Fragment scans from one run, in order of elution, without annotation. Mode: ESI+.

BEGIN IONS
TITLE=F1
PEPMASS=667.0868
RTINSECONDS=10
540.0038 107
622.0298 999
623.0311 155
624.0350 23
END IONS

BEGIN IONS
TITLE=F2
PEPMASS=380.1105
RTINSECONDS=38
138.0662 208
163.0612 34
181.0723 999
182.0723 68
201.1233 26
203.0541 819
204.0578 30
219.0185 43
221.0648 128
237.0290 134
255.0399 218
273.0507 506
274.0513 61
END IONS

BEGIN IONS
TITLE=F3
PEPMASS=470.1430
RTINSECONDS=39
138.0662 88
181.0720 999
182.0751 101
218.0574 36
237.0308 61
255.0407 77
273.0503 257
274.0510 26
289.1211 35
399.0842 81
400.0833 21
403.1060 96
405.1007 82
417.0943 410
418.0959 76
421.1144 44
423.1147 54
435.1025 46
END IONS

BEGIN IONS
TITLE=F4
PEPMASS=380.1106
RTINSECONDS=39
110.0718 26
138.0660 157
163.0609 27
181.0724 999
182.0768 91
201.1278 24
203.0536 801
204.0551 32
219.0196 32
221.0641 120
237.0296 119
255.0401 274
256.0414 22
273.0498 493
274.0524 58
291.0632 54
END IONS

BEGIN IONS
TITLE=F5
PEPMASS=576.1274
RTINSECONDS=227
123.0434 409
127.0378 218
139.0396 290
163.0394 278
165.0549 79
247.0591 346
257.0456 113
259.0602 167
271.0595 164
275.0557 183
283.0585 160
287.0566 999
288.0556 182
299.0569 235
301.0692 85
395.0784 112
407.0759 82
409.0931 356
END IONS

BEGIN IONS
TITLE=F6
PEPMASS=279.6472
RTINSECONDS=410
86.0966 264
104.1062 422
112.9914 228
125.0005 249
130.9993 270
136.9328 226
139.0318 136
149.0133 236
154.9409 231
172.9509 212
180.9597 206
184.0736 999
190.9650 123
198.9654 235
210.9686 122
216.9811 331
228.9789 123
240.0985 111
END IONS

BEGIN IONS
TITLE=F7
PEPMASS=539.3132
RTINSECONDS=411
86.0955 48
104.1074 326
146.9831 170
184.0736 41
212.0494 22
337.2052 34
337.2727 172
338.2754 30
439.2266 50
473.1985 73
483.2482 999
484.2498 137
502.3289 41
509.7848 23
537.3106 46
539.3170 53
END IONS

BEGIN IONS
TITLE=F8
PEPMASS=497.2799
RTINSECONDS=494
441.2172 309
497.2784 999
END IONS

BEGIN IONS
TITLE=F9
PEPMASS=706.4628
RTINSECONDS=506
184.0742 999
185.0742 85
376.2807 134
377.2963 48
END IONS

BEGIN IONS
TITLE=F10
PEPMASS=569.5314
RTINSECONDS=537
131.0861 40
317.2484 124
331.3036 65
551.5175 39
569.5328 999
END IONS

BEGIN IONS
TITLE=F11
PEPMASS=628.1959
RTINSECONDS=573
167.0519 85
223.0648 658
224.0645 154
225.0416 402
226.0472 90
281.0509 139
285.0088 411
286.0110 150
297.0827 106
299.0629 602
300.0617 224
301.0609 102
355.0703 999
356.0715 341
357.0705 159
359.0285 339
360.0337 109
371.1002 199
END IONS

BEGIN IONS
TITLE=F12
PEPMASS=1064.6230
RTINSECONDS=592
220.0370 151
250.0488 45
263.2384 28
286.0694 24
430.1122 35
448.1227 43
466.1321 74
599.5041 999
600.5081 408
601.5123 92
818.5333 171
819.5378 112
820.5403 29
848.5410 35
866.5565 24
1028.6093 25
1046.6169 34
1064.6375 74
END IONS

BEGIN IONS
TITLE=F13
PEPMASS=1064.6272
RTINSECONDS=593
152.0703 52
220.0377 153
250.0472 39
263.2372 29
268.0594 25
430.1113 28
448.1210 41
466.1328 77
599.5040 999
600.5073 401
601.5120 88
818.5333 188
819.5387 97
820.5391 29
848.5455 32
866.5522 25
1028.6099 27
1064.6274 74
END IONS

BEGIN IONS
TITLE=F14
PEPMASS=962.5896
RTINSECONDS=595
335.2668 11
337.2767 12
681.3458 71
682.3468 16
683.3613 75
684.3672 18
736.5380 18
737.5316 11
799.5359 11
800.5319 16
962.5902 999
END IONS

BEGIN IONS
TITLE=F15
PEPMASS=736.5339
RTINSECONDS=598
184.0739 13
482.3059 5
733.5529 6
736.5342 999
END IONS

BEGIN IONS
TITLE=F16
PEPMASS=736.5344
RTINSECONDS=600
184.0731 13
733.5474 6
734.5590 6
736.5344 999
END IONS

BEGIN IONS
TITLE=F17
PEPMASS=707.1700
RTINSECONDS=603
223.0626 90
224.0652 41
225.0445 56
285.0076 67
287.0066 66
299.0645 101
300.0648 56
301.0605 88
354.3718 44
355.0705 128
356.0732 78
357.0689 155
358.0706 58
359.0280 40
360.0283 52
361.0288 85
373.0967 39
707.1693 999
END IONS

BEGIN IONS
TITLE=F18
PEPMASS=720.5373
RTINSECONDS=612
148.9965 476
184.0724 202
262.2536 64
537.5021 54
573.4885 66
575.4984 196
576.5114 99
577.5207 60
595.4694 85
596.4797 50
597.4858 157
598.5031 92
599.5063 98
717.5448 54
720.5408 999
END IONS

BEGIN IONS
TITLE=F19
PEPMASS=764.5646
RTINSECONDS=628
184.0740 23
185.0766 5
482.3108 7
761.5555 12
762.0551 9
762.5566 6
764.5656 999
END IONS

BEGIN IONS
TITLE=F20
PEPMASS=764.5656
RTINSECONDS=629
184.0732 44
185.0801 9
623.4962 9
624.5006 6
761.5462 11
762.5984 10
764.5651 999
END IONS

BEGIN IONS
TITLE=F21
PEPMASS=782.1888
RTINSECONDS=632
148.9994 94
184.0745 270
223.0612 63
299.0608 106
300.0637 101
301.0607 122
355.0717 150
356.0777 141
357.0658 159
358.0647 104
360.0230 60
361.0264 66
373.1001 97
617.4824 82
657.5832 126
779.5532 99
780.5504 59
782.1895 999
END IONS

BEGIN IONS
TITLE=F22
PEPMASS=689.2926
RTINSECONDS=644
121.0992 31
127.1112 43
195.0894 38
327.2592 97
331.2648 34
349.2338 53
355.0746 30
355.2884 168
356.2869 60
377.2650 85
521.3809 999
522.3868 346
523.3835 31
547.4736 78
548.4760 68
686.4502 32
686.5140 29
687.5001 36
END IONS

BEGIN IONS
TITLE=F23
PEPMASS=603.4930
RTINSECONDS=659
321.2395 115
322.2439 43
601.4800 38
601.5280 58
603.4949 999
END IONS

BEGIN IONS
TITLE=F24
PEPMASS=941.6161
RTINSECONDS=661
339.2905 18
340.2945 18
578.5197 18
659.3612 17
685.3814 52
851.6781 32
939.7659 41
941.6191 999
END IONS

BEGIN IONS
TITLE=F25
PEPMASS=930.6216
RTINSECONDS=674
87.0443 65
164.0096 120
475.2813 38
621.4901 113
622.4883 37
649.4298 38
707.4600 65
719.4637 121
759.4796 30
762.5033 239
763.4946 86
764.5094 58
765.5024 39
908.1263 42
928.6548 35
930.6213 999
END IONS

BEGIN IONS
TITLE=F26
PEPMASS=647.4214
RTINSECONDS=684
632.7510 79
644.5439 66
645.4838 55
647.4224 999
END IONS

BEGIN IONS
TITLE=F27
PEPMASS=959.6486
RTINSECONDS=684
87.0445 28
200.1193 28
417.2418 33
533.3290 32
591.3590 27
649.4119 30
707.4527 36
823.5416 29
955.6371 41
957.1747 33
957.6740 55
959.6385 999
END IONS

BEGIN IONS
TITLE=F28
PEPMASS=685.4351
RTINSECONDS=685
629.3739 98
630.3718 61
683.4454 49
685.4333 999
END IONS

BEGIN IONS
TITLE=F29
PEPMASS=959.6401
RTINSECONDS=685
200.1239 63
707.4593 48
823.5389 37
956.6475 41
957.6533 51
959.6378 999
END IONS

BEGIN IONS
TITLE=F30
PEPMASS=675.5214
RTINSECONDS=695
293.2046 135
321.2399 70
383.3131 58
419.2820 45
447.3124 56
587.4651 51
672.5677 35
673.4977 64
675.5156 999
END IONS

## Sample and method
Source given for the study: food metagenome
Acquired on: maXis
Study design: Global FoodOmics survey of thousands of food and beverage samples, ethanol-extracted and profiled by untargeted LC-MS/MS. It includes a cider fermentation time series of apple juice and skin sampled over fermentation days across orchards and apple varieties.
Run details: material: food; extract: ethanol-water; method: C18 reverse phase, positive ESI, maXis Impact HD
Title: GFOP - Food - Plate1-26;28
Repository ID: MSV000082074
